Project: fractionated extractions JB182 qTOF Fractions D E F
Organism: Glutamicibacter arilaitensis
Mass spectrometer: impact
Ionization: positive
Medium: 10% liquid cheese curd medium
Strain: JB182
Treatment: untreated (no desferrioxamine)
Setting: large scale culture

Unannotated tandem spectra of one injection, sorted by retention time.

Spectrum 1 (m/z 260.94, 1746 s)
productMz <- c(245.02, 243.97, 243.13, 242.03, 241.12, 240.29, 229.95, 226.86, 224.02, 215.72, 214.14, 211.25, 207.24, 203.04)
y <- c(8, 20, 71, 23, 100, 51, 18, 22, 6, 7, 8, 22, 11, 47)

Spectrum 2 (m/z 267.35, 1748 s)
productMz <- c(250.87, 250.12, 249.18, 248.43, 247.18, 233.15, 231.14, 225.04, 222.12, 218.92, 211.14, 209.15, 207.10, 205.10)
y <- c(5, 3, 100, 5, 29, 12, 7, 2, 3, 2, 3, 2, 10, 3)

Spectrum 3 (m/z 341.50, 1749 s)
productMz <- c(322.31, 321.30, 320.33, 304.33, 303.32, 286.30, 285.23, 267.19, 251.34, 240.34, 233.04, 210.25, 204.96, 201.04)
y <- c(21, 78, 8, 22, 94, 11, 100, 11, 16, 10, 9, 12, 13, 9)

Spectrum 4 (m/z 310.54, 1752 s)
productMz <- c(294.16, 293.22, 276.23, 275.26, 254.22, 251.24, 241.06, 240.24, 237.12, 226.23, 223.05, 219.21, 212.21, 205.18)
y <- c(12, 100, 10, 79, 7, 1, 2, 4, 1, 3, 1, 5, 3, 5)

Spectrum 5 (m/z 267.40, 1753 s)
productMz <- c(251.15, 249.74, 249.15, 248.18, 247.24, 230.96, 222.20, 210.93, 207.97, 206.83, 205.25)
y <- c(3, 10, 100, 11, 12, 3, 2, 4, 8, 1, 4)

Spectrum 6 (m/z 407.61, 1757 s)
productMz <- c(394.56, 387.72, 387.28, 385.22, 363.22, 321.32, 320.26, 319.26, 302.22, 263.18, 250.04, 245.17, 223.09, 203.21)
y <- c(6, 9, 11, 6, 5, 6, 8, 33, 7, 100, 10, 58, 11, 5)

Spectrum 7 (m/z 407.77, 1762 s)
productMz <- c(391.14, 349.36, 321.19, 320.52, 319.79, 319.24, 301.14, 279.12, 263.17, 251.62, 245.17, 213.11, 207.06, 201.06)
y <- c(44, 14, 17, 13, 13, 51, 19, 26, 100, 19, 68, 14, 17, 13)

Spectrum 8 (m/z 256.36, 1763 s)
productMz <- c(238.79, 237.82, 237.15, 236.26, 228.04, 226.20, 221.05, 219.92, 219.11, 217.13, 214.14, 213.11, 210.93, 200.15)
y <- c(31, 20, 100, 89, 8, 7, 6, 4, 82, 9, 7, 16, 12, 55)

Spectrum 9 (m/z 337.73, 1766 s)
productMz <- c(321.29, 320.35, 319.22, 315.22, 303.31, 282.25, 277.05, 263.24, 247.17, 245.22, 219.18, 213.21, 205.27, 203.07)
y <- c(100, 9, 32, 6, 70, 16, 6, 60, 13, 47, 6, 9, 26, 10)

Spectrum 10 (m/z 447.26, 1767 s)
productMz <- c(428.82, 405.96, 401.22, 384.60, 360.22, 359.34, 358.75, 337.28, 330.42, 325.92, 304.15, 303.18, 235.05, 203.94)
y <- c(32, 38, 55, 55, 20, 100, 82, 23, 83, 36, 24, 26, 16, 22)

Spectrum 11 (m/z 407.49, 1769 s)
productMz <- c(390.98, 362.26, 345.23, 333.15, 320.22, 319.25, 315.17, 301.29, 264.30, 263.15, 249.14, 245.25, 227.09, 203.06)
y <- c(9, 5, 9, 8, 27, 100, 6, 14, 6, 29, 10, 21, 7, 7)

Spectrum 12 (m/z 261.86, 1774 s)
productMz <- c(245.10, 244.16, 243.09, 242.15, 241.42, 240.94, 225.00, 219.24, 217.12, 214.73, 214.02, 203.13, 202.12, 200.05)
y <- c(23, 45, 100, 9, 14, 32, 4, 10, 38, 26, 62, 58, 15, 4)

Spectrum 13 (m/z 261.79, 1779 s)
productMz <- c(245.18, 244.21, 243.07, 242.15, 241.11, 233.03, 231.15, 227.20, 218.20, 214.93, 213.34, 203.90, 202.96, 200.85)
y <- c(17, 15, 52, 19, 18, 24, 17, 5, 6, 100, 13, 6, 35, 12)

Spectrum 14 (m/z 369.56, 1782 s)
productMz <- c(354.84, 352.26, 351.15, 350.37, 349.41, 333.16, 331.32, 311.20, 298.22, 277.12, 269.17, 226.07, 225.10, 223.22)
y <- c(15, 7, 8, 3, 10, 7, 5, 3, 3, 3, 6, 8, 100, 6)

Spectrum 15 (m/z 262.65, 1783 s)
productMz <- c(260.14, 245.15, 244.14, 243.25, 242.94, 242.15, 241.32, 233.07, 219.98, 216.76, 204.10, 203.08, 201.02)
y <- c(3, 100, 18, 9, 50, 14, 6, 33, 21, 7, 1, 21, 18)

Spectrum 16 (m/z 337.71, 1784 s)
productMz <- c(321.23, 319.24, 305.14, 303.31, 276.97, 275.21, 263.26, 245.30, 243.38, 226.25, 221.20, 219.15, 212.05, 205.06)
y <- c(83, 31, 8, 100, 8, 8, 26, 15, 8, 10, 8, 7, 7, 8)

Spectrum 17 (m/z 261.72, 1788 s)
productMz <- c(260.09, 245.05, 244.02, 242.99, 233.05, 231.10, 230.06, 226.83, 223.12, 217.05, 215.03, 205.92, 203.06, 200.96)
y <- c(76, 89, 17, 51, 19, 100, 39, 28, 33, 66, 45, 25, 58, 34)

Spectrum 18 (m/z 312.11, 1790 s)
productMz <- c(310.24, 295.09, 294.25, 293.26, 291.35, 276.32, 275.22, 254.29, 237.03, 226.07, 221.32, 212.15, 209.06, 205.14)
y <- c(5, 3, 5, 91, 3, 9, 100, 4, 3, 5, 8, 4, 4, 11)

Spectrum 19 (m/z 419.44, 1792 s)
productMz <- c(401.43, 399.16, 343.21, 342.69, 341.94, 333.23, 286.16, 285.52, 285.13, 284.22, 275.12, 273.21, 232.97, 227.10)
y <- c(5, 3, 11, 2, 1, 4, 15, 5, 100, 3, 2, 1, 4, 17)

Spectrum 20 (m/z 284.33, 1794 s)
productMz <- c(265.07, 264.07, 263.08, 248.17, 247.17, 240.33, 239.03, 237.96, 228.12, 224.98, 221.04, 220.07, 216.98, 200.92)
y <- c(100, 37, 56, 25, 94, 21, 21, 29, 55, 41, 37, 51, 26, 22)

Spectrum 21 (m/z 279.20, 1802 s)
productMz <- c(262.09, 261.09, 259.12, 233.97, 222.02, 219.90, 219.00, 217.02, 215.04, 213.02, 206.05, 204.96, 203.92, 201.03)
y <- c(7, 2, 11, 4, 3, 2, 100, 2, 1, 3, 2, 1, 2, 12)

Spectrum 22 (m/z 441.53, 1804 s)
productMz <- c(425.39, 423.27, 422.33, 421.23, 407.18, 336.93, 321.00, 263.22, 244.92, 240.22, 228.06)
y <- c(54, 100, 80, 14, 37, 17, 4, 10, 11, 9, 13)

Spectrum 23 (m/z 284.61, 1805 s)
productMz <- c(266.25, 265.21, 264.44, 247.98, 247.50, 247.17, 240.22, 229.17, 227.16, 225.22, 222.85, 214.98, 209.08, 207.05)
y <- c(25, 100, 8, 15, 7, 47, 15, 5, 22, 8, 9, 12, 12, 4)

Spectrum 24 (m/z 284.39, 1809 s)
productMz <- c(266.27, 265.11, 254.15, 248.21, 247.22, 246.08, 240.15, 219.75, 214.52, 211.85, 211.01, 204.12, 200.85, 200.31)
y <- c(22, 100, 4, 23, 32, 4, 11, 11, 11, 9, 8, 12, 8, 7)

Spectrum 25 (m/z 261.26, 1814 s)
productMz <- c(245.02, 243.92, 243.13, 242.04, 240.95, 240.27, 233.33, 232.14, 231.14, 215.09, 202.92)
y <- c(30, 36, 100, 7, 20, 41, 38, 8, 33, 68, 14)

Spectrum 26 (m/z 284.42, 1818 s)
productMz <- c(266.48, 265.99, 265.17, 263.96, 254.23, 249.03, 247.16, 240.25, 238.20, 229.10, 219.95, 219.16, 213.09, 205.86)
y <- c(11, 42, 100, 11, 13, 12, 48, 22, 30, 10, 20, 19, 17, 10)

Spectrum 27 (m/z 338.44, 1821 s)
productMz <- c(322.25, 321.30, 320.24, 319.28, 304.20, 303.23, 302.16, 301.19, 292.30, 254.24, 221.08, 220.26, 219.12, 212.15)
y <- c(32, 100, 17, 50, 10, 83, 6, 25, 9, 7, 11, 6, 6, 11)

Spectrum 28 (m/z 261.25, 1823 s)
productMz <- c(258.92, 245.08, 243.02, 242.03, 241.12, 240.23, 230.82, 219.12, 215.07, 212.12, 206.02, 202.22, 201.09, 200.08)
y <- c(34, 75, 100, 37, 58, 64, 46, 19, 51, 22, 23, 28, 30, 38)

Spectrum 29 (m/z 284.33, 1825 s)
productMz <- c(265.64, 265.18, 264.25, 251.22, 248.26, 247.23, 244.43, 238.50, 235.97, 228.25, 220.01, 209.05, 205.11, 202.21)
y <- c(21, 100, 20, 15, 45, 73, 47, 15, 26, 22, 12, 15, 29, 40)

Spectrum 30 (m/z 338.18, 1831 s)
productMz <- c(322.27, 321.27, 319.29, 304.36, 303.34, 301.29, 268.04, 250.87, 238.11, 226.19, 221.32, 217.22, 212.19, 205.01)
y <- c(11, 99, 38, 11, 100, 18, 5, 9, 5, 6, 10, 6, 6, 6)

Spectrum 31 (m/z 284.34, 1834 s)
productMz <- c(266.23, 265.15, 263.32, 248.25, 247.26, 241.40, 240.21, 239.12, 229.06, 227.01, 221.12, 220.12, 218.96, 202.03)
y <- c(25, 100, 18, 9, 68, 9, 59, 11, 15, 11, 34, 22, 8, 16)

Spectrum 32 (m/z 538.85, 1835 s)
productMz <- c(522.36, 521.76, 521.36, 501.36, 445.27, 388.16, 341.20, 330.30, 329.23, 271.87, 271.26, 242.32)
y <- c(32, 18, 100, 1, 2, 2, 2, 1, 11, 1, 3, 1)

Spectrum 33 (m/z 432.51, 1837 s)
productMz <- c(416.30, 414.49, 397.30, 392.13, 378.21, 345.10, 328.29, 327.23, 315.07, 300.18, 299.21, 243.10)
y <- c(1, 5, 3, 2, 7, 1, 13, 80, 4, 12, 100, 9)

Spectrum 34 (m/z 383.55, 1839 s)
productMz <- c(366.21, 365.27, 364.34, 363.61, 363.09, 350.22, 340.35, 286.14, 285.12, 271.22, 215.16, 213.16, 212.10, 211.11)
y <- c(8, 16, 16, 4, 12, 5, 4, 8, 7, 4, 4, 4, 13, 100)

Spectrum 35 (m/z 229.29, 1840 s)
productMz <- c(227.02, 212.12, 211.05, 210.00, 209.10, 208.21, 202.02, 201.14, 200.08)
y <- c(23, 50, 100, 25, 63, 79, 26, 10, 63)

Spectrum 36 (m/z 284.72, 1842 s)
productMz <- c(265.04, 247.20, 240.19, 239.23, 238.12, 230.06, 229.22, 226.05, 225.08, 223.11, 220.03, 215.02, 211.14, 209.12)
y <- c(100, 24, 11, 12, 9, 30, 33, 21, 15, 10, 19, 12, 51, 12)

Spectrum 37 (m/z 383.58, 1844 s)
productMz <- c(364.13, 363.32, 362.80, 255.33, 212.03, 211.20, 209.96, 209.42)
y <- c(11, 11, 8, 4, 7, 100, 3, 3)

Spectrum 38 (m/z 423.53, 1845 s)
productMz <- c(407.32, 406.53, 405.22, 403.24, 401.44, 388.32, 378.32, 376.84, 321.05, 278.91, 257.15, 238.94, 229.02, 200.95)
y <- c(27, 96, 21, 46, 100, 27, 17, 9, 21, 48, 27, 22, 34, 12)

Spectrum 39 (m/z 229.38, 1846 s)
productMz <- c(212.37, 210.98, 210.09, 209.08, 201.03)
y <- c(40, 100, 12, 14, 38)

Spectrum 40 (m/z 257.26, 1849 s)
productMz <- c(240.14, 239.25, 237.96, 237.08, 227.90, 227.02, 225.02, 219.22, 218.05, 217.03, 214.22, 212.15, 202.14, 201.14)
y <- c(46, 18, 22, 19, 2, 13, 11, 27, 4, 7, 6, 6, 2, 100)

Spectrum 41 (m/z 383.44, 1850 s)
productMz <- c(368.89, 366.38, 365.56, 364.05, 363.12, 349.17, 327.42, 295.86, 258.09, 257.02, 245.12, 239.22, 237.25, 210.82)
y <- c(40, 79, 37, 10, 28, 36, 21, 7, 29, 11, 100, 23, 31, 21)

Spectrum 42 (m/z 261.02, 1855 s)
productMz <- c(243.14, 241.94, 241.13, 240.29, 232.22, 231.06, 228.10, 223.02, 220.24, 215.11, 213.02, 206.14, 202.79, 201.75)
y <- c(13, 20, 37, 79, 12, 51, 6, 22, 23, 48, 100, 12, 19, 98)

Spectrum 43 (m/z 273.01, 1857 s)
productMz <- c(254.12, 253.10, 252.19, 240.24, 238.87, 226.98, 226.05, 223.22, 218.14, 216.12, 210.90, 210.13, 201.07, 200.04)
y <- c(36, 37, 44, 87, 100, 51, 50, 25, 74, 28, 17, 37, 40, 23)

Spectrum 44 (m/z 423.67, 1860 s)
productMz <- c(407.22, 406.68, 405.43, 402.73, 402.20, 389.30, 385.25, 384.33, 307.12, 286.82, 286.20, 285.21, 250.75, 238.86)
y <- c(20, 16, 18, 25, 11, 6, 7, 12, 96, 33, 6, 100, 9, 8)

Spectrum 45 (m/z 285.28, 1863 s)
productMz <- c(266.06, 264.99, 264.46, 249.25, 248.32, 247.63, 246.95, 238.19, 230.14, 229.13, 227.22, 212.04, 211.18, 200.85)
y <- c(8, 11, 9, 8, 6, 4, 5, 14, 14, 46, 5, 26, 100, 3)

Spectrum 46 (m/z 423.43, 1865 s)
productMz <- c(407.48, 407.24, 405.43, 404.90, 386.24, 377.17, 375.42, 323.05, 310.05, 307.19, 286.20, 285.06, 251.20, 239.07)
y <- c(26, 100, 4, 8, 7, 65, 23, 4, 11, 42, 27, 35, 10, 35)

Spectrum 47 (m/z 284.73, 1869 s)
productMz <- c(267.06, 266.15, 265.15, 247.28, 241.16, 240.37, 240.06, 229.13, 220.09, 218.76, 214.19, 211.07, 205.02, 202.10)
y <- c(18, 64, 51, 29, 12, 13, 100, 36, 27, 23, 24, 39, 26, 18)

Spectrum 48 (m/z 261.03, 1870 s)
productMz <- c(243.02, 242.02, 241.17, 240.13, 228.04, 218.18, 215.95, 214.86, 212.94, 205.92, 202.98)
y <- c(18, 8, 100, 15, 10, 16, 4, 13, 23, 17, 32)

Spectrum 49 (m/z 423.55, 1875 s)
productMz <- c(413.36, 407.60, 406.32, 401.30, 378.20, 373.10, 342.42, 341.12, 335.22, 321.14, 283.22)
y <- c(50, 5, 100, 4, 7, 4, 16, 10, 63, 6, 12)

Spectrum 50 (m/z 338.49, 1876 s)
productMz <- c(322.51, 322.13, 321.33, 320.44, 304.12, 303.25, 302.02, 254.25, 247.22, 240.14, 226.17, 224.15, 223.23, 219.13)
y <- c(5, 9, 100, 6, 12, 92, 7, 3, 3, 9, 4, 3, 4, 10)

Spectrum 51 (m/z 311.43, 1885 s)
productMz <- c(294.32, 293.29, 292.12, 291.43, 282.04, 275.15, 255.12, 239.12, 237.17, 220.09, 219.15, 215.06, 212.35, 201.10)
y <- c(18, 100, 14, 15, 19, 41, 10, 10, 39, 8, 60, 7, 8, 8)

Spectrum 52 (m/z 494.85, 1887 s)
productMz <- c(478.66, 478.38, 477.69, 477.37, 419.36, 365.26, 286.08, 285.33, 280.26, 227.32)
y <- c(2, 16, 18, 100, 1, 1, 1, 2, 1, 1)

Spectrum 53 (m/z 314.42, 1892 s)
productMz <- c(296.89, 296.04, 294.39, 293.14, 279.75, 257.51, 257.18, 239.14, 238.04, 222.19, 221.11, 220.03, 219.07, 201.25)
y <- c(4, 3, 9, 6, 3, 11, 100, 58, 4, 5, 15, 3, 6, 7)

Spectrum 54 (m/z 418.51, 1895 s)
productMz <- c(405.64, 404.84, 403.46, 403.17, 402.00, 401.31, 401.05, 399.58, 398.70, 391.37, 384.27, 383.28, 313.26, 214.60)
y <- c(2, 2, 3, 14, 3, 15, 100, 18, 1, 5, 5, 75, 90, 3)

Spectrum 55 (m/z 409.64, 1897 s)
productMz <- c(361.35, 340.42, 335.55, 321.34, 307.65, 303.38, 266.17, 265.21, 251.34, 247.23, 243.02, 209.14, 205.22, 201.36)
y <- c(4, 3, 12, 30, 5, 27, 53, 100, 4, 44, 5, 4, 41, 9)

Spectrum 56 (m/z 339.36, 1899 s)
productMz <- c(322.32, 321.27, 319.30, 303.36, 268.23, 265.20, 257.14, 256.21, 248.14, 247.21, 237.26, 233.22, 209.12, 205.07)
y <- c(8, 80, 7, 46, 16, 23, 12, 100, 10, 53, 8, 6, 5, 6)

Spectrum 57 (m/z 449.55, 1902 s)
productMz <- c(433.42, 431.50, 399.14, 339.09, 313.02, 305.10)
y <- c(100, 4, 4, 4, 18, 28)

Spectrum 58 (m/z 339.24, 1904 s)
productMz <- c(322.35, 321.72, 321.36, 320.22, 304.36, 303.61, 303.30, 268.24, 265.14, 257.25, 256.67, 256.26, 247.25, 212.16)
y <- c(2, 2, 14, 2, 3, 1, 22, 2, 2, 7, 2, 100, 3, 3)

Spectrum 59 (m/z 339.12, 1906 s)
productMz <- c(322.31, 321.35, 319.96, 319.18, 304.34, 303.27, 265.25, 257.23, 256.21, 254.25, 249.25, 247.21, 211.05, 205.23)
y <- c(4, 25, 1, 3, 3, 25, 7, 9, 100, 3, 2, 6, 2, 2)

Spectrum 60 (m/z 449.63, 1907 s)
productMz <- c(435.26, 434.26, 433.29, 429.32, 428.47, 428.16, 427.41, 409.72, 362.18, 361.63, 361.21, 342.06, 340.28, 339.31)
y <- c(15, 9, 14, 13, 12, 66, 17, 10, 9, 13, 100, 10, 21, 79)

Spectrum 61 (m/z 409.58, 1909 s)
productMz <- c(391.43, 363.40, 335.24, 321.92, 285.22, 266.27, 265.23, 251.03, 248.23, 247.27, 237.26, 233.06, 229.05, 207.25)
y <- c(2, 3, 26, 5, 3, 15, 100, 6, 5, 13, 4, 5, 3, 3)

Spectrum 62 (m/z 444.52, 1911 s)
productMz <- c(437.82, 433.76, 430.25, 429.67, 429.13, 428.46, 428.15, 427.35, 425.38, 410.34, 409.39, 372.16, 340.34, 339.36)
y <- c(1, 2, 1, 1, 1, 2, 16, 100, 2, 3, 46, 1, 4, 27)

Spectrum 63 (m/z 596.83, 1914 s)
productMz <- c(580.46, 579.41, 423.22, 328.81, 290.95, 271.09)
y <- c(17, 100, 7, 3, 1, 23)

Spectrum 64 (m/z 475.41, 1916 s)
productMz <- c(456.34, 418.07, 403.05, 399.34, 370.60, 359.92, 359.24, 341.16, 338.86, 338.26, 337.22, 327.24, 304.23, 303.22)
y <- c(12, 15, 16, 7, 11, 7, 100, 4, 3, 29, 88, 4, 14, 44)

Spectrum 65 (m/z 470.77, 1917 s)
productMz <- c(454.34, 453.74, 453.23, 436.27, 435.37, 424.25, 355.55, 338.16, 337.27, 336.48, 320.36, 318.36, 283.22, 263.14)
y <- c(26, 7, 100, 56, 94, 4, 3, 29, 48, 3, 6, 4, 4, 13)

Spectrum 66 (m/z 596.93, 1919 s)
productMz <- c(581.56, 580.47, 579.32, 522.32, 463.52, 404.07, 347.22, 329.21, 328.32, 296.33, 272.00, 271.20)
y <- c(8, 12, 100, 7, 7, 10, 4, 12, 6, 3, 2, 3)

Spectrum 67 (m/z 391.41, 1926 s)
productMz <- c(280.10, 279.05, 277.68, 260.96, 260.00)
y <- c(6, 100, 4, 16, 10)

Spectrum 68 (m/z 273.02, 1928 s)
productMz <- c(255.03, 254.03, 246.12, 244.14, 239.12, 236.65, 230.87, 230.22, 229.21, 224.93, 204.22, 202.18, 200.97, 200.15)
y <- c(53, 100, 14, 13, 32, 15, 31, 12, 20, 23, 43, 42, 13, 29)

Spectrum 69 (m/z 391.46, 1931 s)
productMz <- c(279.99, 279.05, 277.54, 261.87, 261.25, 260.95, 259.07)
y <- c(10, 100, 2, 2, 2, 18, 3)

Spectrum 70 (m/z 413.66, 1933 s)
productMz <- c(397.36, 396.18, 395.12, 383.34, 379.12, 378.13, 376.98, 347.16, 343.14, 302.00, 301.04, 266.06, 247.92, 229.12)
y <- c(11, 13, 7, 4, 8, 3, 5, 14, 5, 3, 100, 9, 7, 4)

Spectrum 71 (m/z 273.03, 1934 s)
productMz <- c(270.37, 255.28, 253.12, 252.34, 252.09, 244.05, 236.37, 222.26, 215.75, 215.16, 213.75, 210.92, 203.94, 201.22)
y <- c(7, 11, 29, 13, 39, 5, 5, 100, 15, 12, 6, 36, 5, 8)

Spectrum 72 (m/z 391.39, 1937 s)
productMz <- c(375.32, 372.22, 371.36, 355.34, 347.42, 313.92, 281.10, 279.98, 279.11, 278.34, 261.04, 260.27, 254.93, 236.14)
y <- c(4, 3, 7, 1, 4, 7, 1, 39, 100, 14, 38, 30, 8, 4)

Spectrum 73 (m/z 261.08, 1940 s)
productMz <- c(245.22, 243.05, 241.05, 232.05, 216.56, 215.32, 212.20, 204.85, 202.95, 202.13, 201.13)
y <- c(17, 20, 73, 8, 11, 19, 7, 5, 21, 76, 100)

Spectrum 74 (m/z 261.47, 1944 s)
productMz <- c(247.12, 245.10, 244.44, 244.02, 243.17, 241.98, 241.04, 227.25, 214.06, 213.16, 204.95, 204.10, 203.17, 201.03)
y <- c(5, 4, 4, 33, 100, 49, 29, 7, 25, 5, 6, 4, 26, 65)

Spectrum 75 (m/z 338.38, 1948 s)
productMz <- c(322.25, 321.25, 319.90, 319.25, 304.26, 303.32, 282.35, 247.17, 245.38, 241.12, 226.03, 219.26, 212.10, 205.26)
y <- c(15, 100, 4, 18, 7, 86, 4, 11, 5, 5, 4, 8, 4, 10)

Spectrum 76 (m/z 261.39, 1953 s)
productMz <- c(244.17, 243.07, 241.89, 241.00, 232.15, 229.05, 225.03, 218.80, 216.20, 215.13, 204.92, 202.82, 201.05)
y <- c(30, 21, 34, 100, 14, 5, 23, 7, 58, 58, 12, 17, 6)

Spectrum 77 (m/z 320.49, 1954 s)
productMz <- c(303.26, 301.08, 300.32, 299.22, 286.86, 280.74, 278.88, 275.16, 254.95, 246.11, 220.85, 218.07, 211.22, 202.96)
y <- c(84, 51, 28, 23, 7, 11, 9, 14, 16, 15, 13, 100, 38, 21)

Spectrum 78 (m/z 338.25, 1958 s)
productMz <- c(322.41, 321.29, 319.28, 304.25, 303.31, 249.12, 247.26, 245.06, 240.15, 226.08, 219.10, 212.15, 209.77, 205.16)
y <- c(17, 100, 21, 22, 64, 4, 6, 6, 8, 9, 9, 13, 6, 6)

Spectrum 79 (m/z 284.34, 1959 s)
productMz <- c(266.18, 265.27, 264.15, 263.22, 247.21, 246.08, 242.32, 240.22, 221.12, 219.22, 213.97, 208.94, 205.02, 201.94)
y <- c(58, 66, 13, 19, 100, 13, 33, 45, 4, 9, 4, 5, 4, 5)

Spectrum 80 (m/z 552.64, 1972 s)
productMz <- c(536.34, 535.36, 343.20, 312.67, 300.91, 286.06, 285.12, 232.87)
y <- c(28, 100, 6, 1, 1, 3, 11, 2)

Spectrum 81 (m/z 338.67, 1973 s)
productMz <- c(322.54, 322.20, 321.30, 320.34, 304.35, 303.30, 282.35, 269.23, 268.41, 254.16, 251.17, 240.17, 226.21, 205.19)
y <- c(3, 12, 100, 4, 14, 70, 5, 4, 5, 5, 5, 9, 7, 4)

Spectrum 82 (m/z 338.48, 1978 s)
productMz <- c(322.29, 321.31, 304.32, 303.32, 251.15, 247.31, 240.25, 233.28, 226.20, 221.22, 219.20, 212.14, 209.23, 205.15)
y <- c(11, 100, 8, 76, 3, 3, 3, 3, 7, 2, 3, 3, 2, 3)

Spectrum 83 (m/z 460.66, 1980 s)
productMz <- c(443.22, 441.86, 416.28, 415.19, 399.33, 356.17, 355.23, 327.33, 326.76, 300.37, 299.21, 272.13, 271.16, 243.17)
y <- c(8, 29, 12, 10, 17, 40, 100, 16, 10, 30, 97, 16, 71, 15)

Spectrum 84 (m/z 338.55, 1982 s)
productMz <- c(322.25, 321.33, 304.28, 303.28, 282.37, 268.16, 254.34, 248.22, 240.14, 233.19, 226.13, 212.19, 207.11, 205.19)
y <- c(9, 100, 10, 75, 3, 2, 2, 2, 3, 3, 3, 4, 2, 5)

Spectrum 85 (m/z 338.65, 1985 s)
productMz <- c(322.32, 321.32, 304.28, 303.26, 282.25, 268.27, 254.26, 240.21, 233.18, 226.30, 221.17, 219.25, 212.16, 205.25)
y <- c(10, 100, 15, 75, 3, 2, 3, 3, 6, 4, 3, 2, 3, 6)

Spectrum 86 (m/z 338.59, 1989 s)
productMz <- c(322.28, 321.32, 304.28, 303.29, 268.29, 254.13, 251.09, 247.14, 240.08, 223.27, 219.18, 212.17, 207.08, 205.01)
y <- c(14, 100, 11, 74, 3, 3, 3, 5, 7, 4, 4, 7, 3, 3)

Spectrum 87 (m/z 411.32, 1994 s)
productMz <- c(393.77, 393.15, 391.75, 391.14, 381.32, 366.52, 365.32, 363.30, 236.10, 223.94, 211.05)
y <- c(5, 6, 7, 10, 23, 26, 19, 4, 3, 9, 100)

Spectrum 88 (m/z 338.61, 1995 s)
productMz <- c(322.33, 321.32, 304.27, 303.31, 282.19, 254.07, 251.21, 241.12, 240.12, 237.15, 234.23, 233.22, 212.19, 205.22)
y <- c(10, 100, 11, 69, 3, 5, 3, 3, 3, 3, 3, 3, 3, 7)

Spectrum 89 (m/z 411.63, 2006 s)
productMz <- c(391.12, 318.96, 257.02, 240.25, 239.20, 237.70, 221.07)
y <- c(15, 12, 13, 12, 100, 2, 38)

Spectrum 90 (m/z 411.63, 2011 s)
productMz <- c(391.59, 365.42, 352.25, 347.34, 321.18, 266.02, 262.02, 254.32, 240.22, 239.19, 238.12, 211.17)
y <- c(8, 12, 3, 26, 9, 10, 35, 9, 4, 100, 12, 62)

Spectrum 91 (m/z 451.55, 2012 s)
productMz <- c(435.68, 435.12, 433.00, 407.03, 393.22, 324.30, 313.32, 307.14, 286.12, 280.22, 279.04, 239.05, 223.19, 201.20)
y <- c(6, 100, 8, 9, 29, 7, 34, 25, 35, 22, 8, 30, 23, 6)
